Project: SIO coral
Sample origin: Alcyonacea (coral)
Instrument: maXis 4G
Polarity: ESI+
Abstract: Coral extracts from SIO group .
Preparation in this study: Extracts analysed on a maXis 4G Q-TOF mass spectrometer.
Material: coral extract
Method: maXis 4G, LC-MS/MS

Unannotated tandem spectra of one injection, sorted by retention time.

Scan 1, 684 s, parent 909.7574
large (> 25 %):
909.7575 / 631.3899 / 630.3839 / 614.3831 / 581.3458 / 580.3345 / 572.3592 / 571.3561 / 570.3509 / 525.3334
small (≤ 25 %):
632.3893 / 613.3799 / 601.3751 / 573.3528 / 553.3317 / 543.3594 / 526.3389 / 497.3030

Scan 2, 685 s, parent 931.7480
large (> 25 %):
654.3841 / 653.3813 / 637.3650 / 636.3654 / 635.3683 / 603.3314 / 594.3478 / 593.3453 / 580.3347 / 579.3273 / 560.3367 / 559.3304 / 536.3352 / 535.3257
small (≤ 25 %):
581.3328 / 575.3308 / 565.3076 / 537.3362

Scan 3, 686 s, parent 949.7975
large (> 25 %):
949.7927 / 672.4345 / 671.4310 / 639.4024 / 589.3510 / 545.3507
small (≤ 25 %):
653.4158 / 643.3518 / 640.3936 / 622.3885 / 621.3869 / 612.4010 / 595.3937 / 590.3511 / 584.4003 / 583.3951 / 561.3499 / 460.2946

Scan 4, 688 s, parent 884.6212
large (> 25 %):
609.2689 / 591.2587 / 531.2360
small (≤ 25 %):
884.6179 / 869.5584 / 611.2826 / 610.2717 / 608.2636 / 592.2617 / 590.2576 / 560.2386 / 559.2323 / 550.2527 / 549.2479 / 548.2411 / 535.2327 / 532.2443 / 515.2402

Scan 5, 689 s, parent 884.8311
large (> 25 %):
610.4184 / 609.4162 / 608.4089 / 592.4043 / 591.4012 / 559.3663 / 549.3788 / 531.3647
small (≤ 25 %):
884.8314 / 869.7651 / 593.4008 / 550.3862 / 548.3716 / 536.3671 / 532.3739 / 521.3804 / 513.3460 / 477.3357

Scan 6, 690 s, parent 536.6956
large (> 25 %):
536.6940 / 171.2000 / 133.1652 / 107.1362
small (≤ 25 %):
223.2533 / 213.2688 / 199.2414 / 195.2090 / 185.2244 / 183.2042 / 169.1840 / 159.1948 / 157.1769 / 147.1868 / 145.1712 / 131.1484 / 121.1585 / 119.1415

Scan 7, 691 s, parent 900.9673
large (> 25 %):
623.5883 / 591.5459 / 563.5339 / 559.5021
small (≤ 25 %):
869.9772 / 625.5626 / 624.5901 / 622.5737 / 593.5546 / 592.5473 / 590.5434 / 564.5355 / 560.5051 / 558.4864 / 538.5187 / 532.4957 / 531.4926 / 521.5045

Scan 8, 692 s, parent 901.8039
large (> 25 %):
901.8034 / 623.4359 / 592.4073 / 591.4036 / 563.4024
small (≤ 25 %):
869.7682 / 624.4409 / 622.4290 / 593.4113 / 590.3947 / 565.4038 / 564.4047 / 560.3735 / 559.3690 / 558.3618 / 532.3724 / 531.3687 / 515.3682

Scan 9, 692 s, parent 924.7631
large (> 25 %):
922.7658 / 646.4241 / 645.4229 / 613.3857 / 580.3376 / 543.3583 / 538.3584 / 537.3569
small (≤ 25 %):
646.3821 / 643.4221 / 614.3887 / 596.3351 / 588.3613 / 587.3600 / 585.3768 / 581.3459 / 556.3275 / 506.3088

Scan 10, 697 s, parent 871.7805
large (> 25 %):
871.7804 / 594.4183 / 593.4144 / 592.4071 / 533.3803
small (≤ 25 %):
596.4207 / 595.4233 / 535.3875 / 534.3817 / 520.3683 / 519.3599 / 459.3302

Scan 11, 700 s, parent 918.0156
large (> 25 %):
918.0171 / 642.5698 / 641.5665 / 640.5880 / 639.5803 / 621.5472 / 607.5422 / 606.5342 / 579.5327 / 565.5176 / 551.5280
small (≤ 25 %):
843.9476 / 638.5778 / 608.5423 / 580.5427 / 561.4755 / 552.5339 / 521.5011

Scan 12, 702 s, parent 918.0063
large (> 25 %):
918.0056 / 639.5789 / 607.5364 / 580.5350 / 579.5289
small (≤ 25 %):
886.9670 / 885.9638 / 641.5616 / 640.5813 / 608.5411 / 606.5294 / 566.5136 / 565.5070 / 552.5292 / 521.4962 / 504.4799 / 503.4769 / 480.4731

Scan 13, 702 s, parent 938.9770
large (> 25 %):
938.9767 / 603.5110 / 602.5110 / 601.5092
small (≤ 25 %):
661.5531 / 660.5508 / 630.5173 / 629.5193 / 604.5145 / 575.5131 / 574.5009 / 573.4993 / 573.4632 / 557.4444 / 556.4475 / 555.4438 / 526.4609 / 525.4551

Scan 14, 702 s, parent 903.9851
large (> 25 %):
903.9857 / 901.9964 / 625.5555 / 607.5324 / 592.5415 / 591.5322 / 566.5082 / 565.5084 / 563.5280 / 539.5079 / 538.5085 / 537.5014
small (≤ 25 %):
626.5587 / 623.5781 / 606.5267 / 559.4919 / 521.4990 / 503.4774

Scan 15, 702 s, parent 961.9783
large (> 25 %):
961.9770 / 651.5077 / 625.5062 / 624.5030 / 623.5011 / 581.4979 / 580.4927 / 579.4889
small (≤ 25 %):
683.5466 / 682.5446 / 652.5125 / 608.4930 / 596.4888 / 582.5006 / 580.4261 / 548.4600 / 547.4464 / 534.4326

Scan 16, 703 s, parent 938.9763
large (> 25 %):
938.9752 / 603.5109 / 602.5107 / 601.5091
small (≤ 25 %):
661.5560 / 660.5477 / 630.5198 / 629.5143 / 604.5108 / 575.5096 / 574.5107 / 557.4462 / 556.4468 / 555.4448 / 543.4784 / 527.4559 / 526.4590 / 525.4562

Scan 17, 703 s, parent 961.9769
large (> 25 %):
961.9714 / 682.5390 / 652.5101 / 651.5073 / 624.5063 / 623.5004 / 581.4907 / 580.4907 / 579.4907
small (≤ 25 %):
684.5331 / 683.5474 / 654.5233 / 625.5076 / 625.2770 / 623.3708 / 607.5099 / 579.4048 / 535.4348

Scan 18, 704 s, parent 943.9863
large (> 25 %):
941.9839 / 940.9855 / 939.9788 / 604.5085 / 603.5090 / 602.5122 / 601.5067
small (≤ 25 %):
660.5529 / 631.5115 / 630.5170 / 629.5178 / 576.5166 / 575.5103 / 574.5059 / 557.4470 / 556.4532 / 543.4788 / 526.4563

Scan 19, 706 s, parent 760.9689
large (> 25 %):
760.9717 / 236.2623
small (≤ 25 %):
758.9464 / 758.8854 / 756.9499 / 670.8265 / 524.6467 / 523.6318 / 522.6240 / 504.6006 / 498.5814 / 497.5978 / 496.5990 / 475.5522 / 383.4464 / 237.2622 / 144.1690 / 101.1187

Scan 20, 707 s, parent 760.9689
large (> 25 %):
760.9698 / 236.2624
small (≤ 25 %):
758.9342 / 756.9266 / 670.8412 / 524.6375 / 523.6364 / 522.6220 / 521.6199 / 504.5989 / 497.6012 / 496.6016 / 478.5756 / 237.2638 / 200.2215 / 144.1706 / 144.1523 / 114.1201

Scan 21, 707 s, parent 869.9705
large (> 25 %):
869.9736 / 593.5562 / 592.5438 / 591.5405 / 533.5061
small (≤ 25 %):
868.1473 / 867.0619 / 607.6873 / 594.5605 / 589.5581 / 577.5527 / 565.5364 / 561.4991 / 534.4977 / 505.4632 / 117.1279

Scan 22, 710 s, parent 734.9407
large (> 25 %):
734.9390 / 496.5959 / 236.2605
small (≤ 25 %):
732.9299 / 498.6070 / 497.5997 / 479.5837 / 478.5767 / 237.2628 / 200.2228 / 162.1893 / 145.1741 / 144.1690

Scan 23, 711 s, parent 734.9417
large (> 25 %):
734.9419 / 236.2610
small (≤ 25 %):
732.9257 / 498.6060 / 497.6031 / 496.5977 / 494.5855 / 479.5825 / 478.5787 / 237.2631 / 200.2233 / 162.1884 / 145.1727 / 144.1694

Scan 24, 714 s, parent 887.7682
large (> 25 %):
887.7669 / 609.4081 / 592.3965 / 591.3925 / 549.3735 / 531.3564
small (≤ 25 %):
610.4099 / 608.3936 / 593.4011 / 591.2969 / 560.3611 / 559.3593 / 550.3757 / 548.3619 / 536.3615 / 532.3604 / 503.3615 / 477.3363

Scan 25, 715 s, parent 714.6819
large (> 25 %):
436.3230 / 408.3207
small (≤ 25 %):
714.6887 / 438.3148 / 437.3235 / 436.2651 / 418.3066 / 409.3244 / 408.2750 / 393.2958 / 392.3036 / 391.2903 / 375.2827 / 373.2655 / 332.2604 / 284.3282 / 184.1415 / 174.1317

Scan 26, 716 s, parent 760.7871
large (> 25 %):
760.7864 / 474.4897 / 236.2032
small (≤ 25 %):
669.6653 / 523.5048 / 522.5012 / 505.4892 / 504.4871 / 497.4762 / 476.4975 / 475.4918 / 457.4795 / 456.4748 / 313.3420 / 237.2077 / 200.1701 / 162.1484 / 144.1362

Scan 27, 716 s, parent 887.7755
large (> 25 %):
887.7744 / 610.4136 / 609.4108 / 592.3990 / 591.3955 / 559.3676 / 549.3746 / 531.3587
small (≤ 25 %):
612.4088 / 611.4283 / 608.4083 / 593.4072 / 560.3640 / 551.3882 / 550.3868 / 548.3635 / 532.3683 / 459.3275

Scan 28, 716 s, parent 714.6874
large (> 25 %):
437.3286 / 436.3241 / 408.3237
small (≤ 25 %):
714.6822 / 438.3352 / 419.3131 / 418.3094 / 418.2623 / 409.3264 / 393.2978 / 392.2957 / 390.3090 / 373.2742 / 331.2562 / 299.2125 / 240.2193 / 222.1786 / 135.1492

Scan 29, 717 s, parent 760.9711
large (> 25 %):
760.9716 / 236.2610
small (≤ 25 %):
758.9640 / 757.9443 / 669.8267 / 524.6370 / 523.6310 / 522.6266 / 505.6149 / 504.6100 / 497.6003 / 496.5978 / 479.4525 / 238.2761 / 237.2668 / 218.2428 / 162.1900 / 144.1694

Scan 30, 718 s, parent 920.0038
large (> 25 %):
920.0023 / 918.0241 / 639.5861 / 609.5568 / 580.5416 / 579.5403 / 578.5707 / 565.5125 / 563.5358 / 503.4868 / 477.4863
small (≤ 25 %):
641.5999 / 640.5884 / 623.5834 / 607.5483 / 535.4882 / 518.4781 / 506.5127

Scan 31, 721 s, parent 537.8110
large (> 25 %):
537.8076 / 263.3131 / 207.2224 / 171.2019 / 159.1963 / 157.1815 / 133.1693
small (≤ 25 %):
528.5139 / 275.3215 / 197.2337 / 193.1939 / 119.1450 / 108.1406

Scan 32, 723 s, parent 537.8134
large (> 25 %):
537.8121 / 250.2940 / 239.2882 / 208.2355 / 91.1039
small (≤ 25 %):
282.3466 / 195.2173 / 194.2102 / 145.1719

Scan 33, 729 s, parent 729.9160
large (> 25 %):
729.9204 / 496.6050 / 236.2626
small (≤ 25 %):
727.9694 / 727.9105 / 727.6870 / 726.9550 / 726.8629 / 725.9460 / 494.5814 / 371.9299 / 218.2421 / 162.1875 / 144.1698

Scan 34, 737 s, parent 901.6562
large (> 25 %):
901.6601 / 883.6418 / 607.3292 / 591.3317
small (≤ 25 %):
885.6567 / 884.6475 / 851.6148 / 823.6129 / 627.3185 / 625.3338 / 609.3500 / 609.3144 / 608.3288 / 592.3378 / 559.2983 / 531.3029 / 505.3003 / 487.2709

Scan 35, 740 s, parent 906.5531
large (> 25 %):
904.5578 / 903.5602 / 902.5486 / 592.2605 / 591.2578 / 559.2254 / 531.2366
small (≤ 25 %):
902.6983 / 901.5312 / 886.5378 / 885.5466 / 884.5432 / 852.5077 / 825.5239 / 824.5079 / 607.2552 / 532.2380 / 523.2583

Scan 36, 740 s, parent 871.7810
large (> 25 %):
871.7814 / 594.4189 / 593.4167 / 592.4119 / 533.3847
small (≤ 25 %):
868.9155 / 595.4240 / 595.3500 / 594.3091 / 593.3555 / 592.9940 / 563.5366 / 561.3920 / 537.3936 / 535.3878 / 534.3840 / 493.3817 / 255.2112

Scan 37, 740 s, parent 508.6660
large (> 25 %):
508.6666
small (≤ 25 %):
506.5823 / 506.4573 / 161.1664

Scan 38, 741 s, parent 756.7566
large (> 25 %):
474.4935 / 236.2045
small (≤ 25 %):
756.7549 / 682.7022 / 669.6524 / 666.8030 / 522.5051 / 505.4927 / 504.4874 / 500.5111 / 496.4910 / 475.5008 / 459.4012 / 456.4748 / 247.3062 / 237.2098 / 236.1677 / 144.1384

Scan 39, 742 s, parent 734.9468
large (> 25 %):
734.9459 / 496.6017 / 236.2624
small (≤ 25 %):
732.9325 / 645.8159 / 497.6054 / 496.5536 / 479.5841 / 478.5859 / 456.7067 / 238.2717 / 237.2649 / 236.1983 / 203.2279 / 200.2209 / 162.1925 / 144.1709

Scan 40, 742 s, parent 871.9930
large (> 25 %):
871.9922 / 594.5648 / 593.5609 / 592.5537 / 533.5115
small (≤ 25 %):
595.5688 / 535.5222 / 534.5145 / 459.4383

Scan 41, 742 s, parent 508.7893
large (> 25 %):
508.7898
small (≤ 25 %):
417.5301 / 285.4464 / 284.4289 / 270.4521 / 257.3860 / 256.3852 / 256.3560

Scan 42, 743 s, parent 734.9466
large (> 25 %):
734.9470 / 496.6013 / 236.2622
small (≤ 25 %):
732.9219 / 498.6080 / 497.6041 / 478.5837 / 478.5275 / 451.4942 / 391.4697 / 238.2666 / 237.2655 / 218.2451 / 200.2189 / 169.1796 / 162.1895 / 145.1745 / 144.1697

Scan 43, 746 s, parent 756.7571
large (> 25 %):
756.7559 / 669.6717 / 522.5034 / 474.4912 / 456.4680 / 236.2045
small (≤ 25 %):
734.1504 / 670.6594 / 616.5469 / 522.6337 / 504.4828 / 498.4910 / 496.4732 / 474.6589 / 218.1900 / 179.1088 / 162.1491 / 144.1447

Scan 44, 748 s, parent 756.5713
large (> 25 %):
669.5005 / 522.3723 / 474.3759 / 236.1478
small (≤ 25 %):
756.5645 / 523.3789 / 504.3717 / 503.3867 / 475.3806 / 456.3697 / 456.3543 / 426.3072 / 237.1483 / 200.1233 / 156.1759 / 144.1009
